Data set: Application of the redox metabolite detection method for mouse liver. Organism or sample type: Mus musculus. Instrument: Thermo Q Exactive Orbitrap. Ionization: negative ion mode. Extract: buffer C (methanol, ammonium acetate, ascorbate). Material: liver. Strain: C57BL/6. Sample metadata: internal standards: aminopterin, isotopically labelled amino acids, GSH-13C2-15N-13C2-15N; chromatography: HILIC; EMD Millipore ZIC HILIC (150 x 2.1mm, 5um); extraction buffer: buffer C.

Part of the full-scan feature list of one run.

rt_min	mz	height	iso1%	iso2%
19.98	670.759	2.2e4	-	-
19.98	134.973	2.1e4	-	-
20.00	628.773	1.4e5	13	-
20.00	522.806	1.2e5	-	-
20.00	636.759	2.6e4	-	-
20.00	372.861	2.6e4	-	-
20.01	456.835	1.6e5	-	-
20.01	562.800	9.5e4	-	-
20.01	856.678	4.6e4	-	-
20.01	656.755	3.9e4	29	-
20.01	383.856	3.5e4	-	-
20.01	458.829	3.0e4	-	-
20.01	564.794	2.7e4	-	-
20.01	697.730	2.6e4	-	-
20.01	583.776	2.5e4	-	-
20.01	962.643	2.5e4	-	-
20.01	603.772	2.4e4	-	-
20.01	575.789	2.3e4	-	-
20.01	194.952	2.3e4	-	-
20.01	684.741	2.2e4	-	-
20.01	83.014	2.1e4	-	-
20.01	511.810	2.1e4	-	-
20.01	469.824	2.1e4	-	-
20.01	689.744	2.1e4	-	-
20.03	424.829	6.0e4	33	-
20.03	750.714	5.5e4	-	-
20.03	363.860	4.8e4	-	-
20.03	391.843	3.0e4	-	-
20.03	405.847	2.9e4	-	-
20.03	474.805	2.8e4	-	-
20.03	494.832	2.7e4	-	-
20.05	644.747	7.5e4	-	-
20.06	538.780	9.0e4	-	-
20.06	578.774	6.1e4	-	-
20.06	394.966	4.7e4	-	-
20.06	766.687	3.7e4	-	-
20.06	872.652	3.2e4	-	-
20.06	328.889	2.4e4	-	-
20.06	611.761	2.3e4	-	-
20.06	277.144	2.1e4	-	-
20.06	477.812	2.1e4	-	-
20.08	371.847	3.1e4	-	-
20.09	432.816	1.9e5	9	13
20.09	472.809	1.0e5	-	-
20.09	660.720	6.8e4	18	-
20.09	554.756	6.8e4	-	-
20.09	594.748	4.6e4	-	-
20.09	246.904	3.8e4	-	-
20.09	413.833	3.4e4	37	-
20.09	782.661	3.4e4	-	-
20.09	676.696	3.2e4	-	-
20.09	368.842	3.0e4	-	-
20.09	191.020	2.8e4	-	-
20.09	485.798	2.7e4	-	-
20.09	322.896	2.6e4	-	-
20.09	426.799	2.6e4	-	-
20.09	159.066	2.4e4	-	-
20.09	166.041	2.1e4	-	-
20.09	652.733	2.1e4	-	-
20.09	183.103	2.1e4	-	-
20.10	488.783	7.5e4	-	-
20.10	388.868	2.2e4	-	-
20.11	178.934	9.1e4	-	-
20.11	206.911	4.9e4	-	-
20.11	222.924	4.4e4	-	-
20.11	798.635	3.3e4	-	-
20.11	282.903	3.1e4	-	-
20.11	490.780	3.0e4	-	-
20.11	440.803	2.7e4	-	-
20.11	466.791	2.4e4	-	-
20.11	207.139	2.1e4	-	-
20.13	610.723	3.1e4	-	-
20.14	382.818	1.7e5	-	-
20.14	448.790	1.6e5	7	23
20.14	570.729	7.3e4	-	-
20.14	262.878	5.1e4	-	-
20.14	692.670	3.7e4	-	-
20.14	626.697	2.8e4	-	-
20.14	612.720	2.8e4	-	-
20.14	564.719	2.2e4	-	-
20.15	504.756	7.9e4	-	-
20.15	328.850	3.3e4	-	-
20.16	586.703	5.9e4	-	-
20.16	384.816	3.7e4	-	-
20.16	708.644	3.5e4	-	-
20.16	506.754	3.1e4	-	-
20.16	216.931	2.6e4	-	-
20.16	93.019	2.3e4	-	-
20.18	238.889	3.0e4	-	-
20.19	398.793	1.6e5	-	-
20.19	464.764	1.3e5	-	-
20.19	400.790	4.4e4	-	-
20.19	466.762	3.9e4	-	-
20.19	522.728	3.2e4	-	-
20.19	642.671	2.6e4	-	-
20.19	588.701	2.6e4	-	-
20.19	140.940	2.3e4	-	-
20.21	602.677	6.1e4	-	-
20.21	604.675	2.5e4	-	-
20.21	480.738	1.3e5	-	-
20.21	520.730	7.4e4	-	-
20.21	344.824	5.1e4	-	-
20.21	724.617	3.2e4	-	-
20.24	156.952	1.4e5	-	-
20.24	536.704	7.1e4	-	-
20.24	580.695	3.4e4	-	-
20.24	298.877	3.3e4	-	-
20.24	862.531	2.9e4	-	-
20.24	718.608	2.6e4	-	-
20.24	238.898	2.4e4	-	-
20.24	742.589	2.4e4	-	-
20.24	169.098	2.3e4	-	-
20.24	658.645	2.3e4	-	-
20.24	145.123	2.2e4	-	-
20.26	618.652	6.1e4	-	-
20.26	482.736	4.4e4	-	-
20.26	878.505	3.2e4	-	-
20.26	538.702	3.1e4	-	-
20.26	86.000	2.1e4	-	-
20.29	320.844	6.0e4	-	-
20.29	740.591	3.4e4	-	-
20.29	620.650	3.2e4	-	-
20.29	227.071	2.1e4	-	-
20.31	756.567	3.7e4	-	-
20.31	199.098	2.2e4	-	-
20.31	116.964	2.2e4	-	-
20.34	894.479	3.1e4	-	-
20.34	856.522	3.0e4	-	-
20.34	420.800	2.5e4	-	-
20.34	758.564	2.5e4	-	-
20.34	169.124	2.2e4	-	-
20.36	96.977	4.3e4	-	-
20.36	221.155	2.4e4	-	-
20.36	93.018	2.3e4	-	-
20.39	552.678	5.9e4	-	-
20.39	554.677	4.1e4	-	-
20.39	458.757	3.1e4	-	-
20.41	116.964	3.2e4	-	-
20.41	191.020	2.8e4	-	-
20.41	116.072	2.4e4	-	-
20.41	213.143	2.3e4	-	-
20.41	296.824	2.1e4	-	-
20.44	498.710	8.1e4	-	-
20.44	596.669	6.7e4	-	-
20.46	896.478	2.7e4	-	-
20.46	221.182	2.6e4	-	-
20.49	496.712	1.6e5	8	-
20.49	734.583	4.8e4	-	-
20.49	116.964	3.3e4	-	-
20.51	237.865	4.1e4	-	-
20.51	634.626	7.8e4	16	-
20.51	97.984	4.1e4	-	-
20.51	598.667	3.5e4	-	-
20.51	574.687	3.2e4	-	-
20.51	141.974	2.8e4	-	-
20.51	86.025	2.1e4	-	-
20.53	436.774	9.0e4	-	-
20.54	172.926	1.2e5	-	-
20.54	474.731	8.0e4	-	-
20.54	134.970	4.6e4	-	-
20.54	116.955	3.4e4	-	-
20.54	712.599	2.6e4	-	-
20.54	674.646	2.4e4	-	-
20.54	105.056	2.2e4	-	-
20.56	200.904	8.0e4	-	-
20.56	156.914	7.7e4	-	-
20.56	614.642	4.9e4	16	-
20.56	392.785	3.9e4	-	-
20.56	298.862	3.7e4	-	-
20.56	570.651	3.3e4	-	-
20.56	240.857	3.3e4	-	-
20.56	93.019	2.5e4	-	-
20.56	117.056	2.3e4	-	-
20.56	162.954	2.3e4	-	-
20.56	149.010	2.1e4	-	-
20.59	612.644	7.6e4	-	-
20.59	774.539	3.4e4	-	-
20.59	161.953	3.4e4	-	-
20.59	910.453	3.3e4	-	-
20.59	238.865	3.2e4	-	-
20.59	788.515	3.2e4	-	-
20.59	750.558	3.0e4	-	-
20.59	536.729	2.6e4	-	-
20.59	690.594	2.5e4	-	-
20.61	512.686	2.0e5	-	-
20.61	650.600	6.6e4	-	-
20.61	162.948	1.1e5	-	-
20.61	254.872	5.9e4	-	-
20.61	636.624	5.2e4	-	-
20.61	912.450	3.3e4	-	-
20.61	752.557	3.2e4	-	-
20.61	378.770	2.8e4	-	-
20.61	736.581	2.5e4	-	-
20.61	162.958	2.3e4	-	-
20.64	294.826	1.5e5	-	-
20.64	376.772	1.4e5	-	-
20.64	74.968	1.1e5	-	-
20.64	568.653	5.6e4	-	-
20.64	118.964	5.6e4	-	-
20.64	772.540	5.2e4	-	-
20.64	476.728	3.6e4	-	-
20.64	116.955	3.2e4	-	-
20.64	182.010	2.5e4	-	-
20.64	926.427	2.1e4	-	-
20.66	514.684	1.2e5	10	-
20.66	432.738	8.8e4	-	-
20.66	438.772	4.0e4	-	-
20.66	218.914	3.4e4	-	-
20.66	260.906	3.2e4	-	-
20.66	790.512	2.6e4	-	-
20.66	310.838	2.4e4	-	-
20.66	888.471	2.4e4	-	-
20.66	714.600	2.1e4	-	-
20.68	652.598	5.3e4	-	-
20.69	704.583	2.6e4	-	-
20.71	692.592	2.7e4	-	-
20.74	872.496	3.4e4	-	-
20.76	516.682	2.6e4	-	-
20.76	221.155	2.1e4	-	-
20.81	166.054	5.4e4	-	-
20.81	676.617	2.1e4	-	-
20.84	221.182	2.7e4	-	-
20.84	396.797	2.4e4	-	-
20.84	758.565	2.3e4	-	-
20.86	173.082	2.1e4	-	-
20.96	482.736	4.2e4	-	-
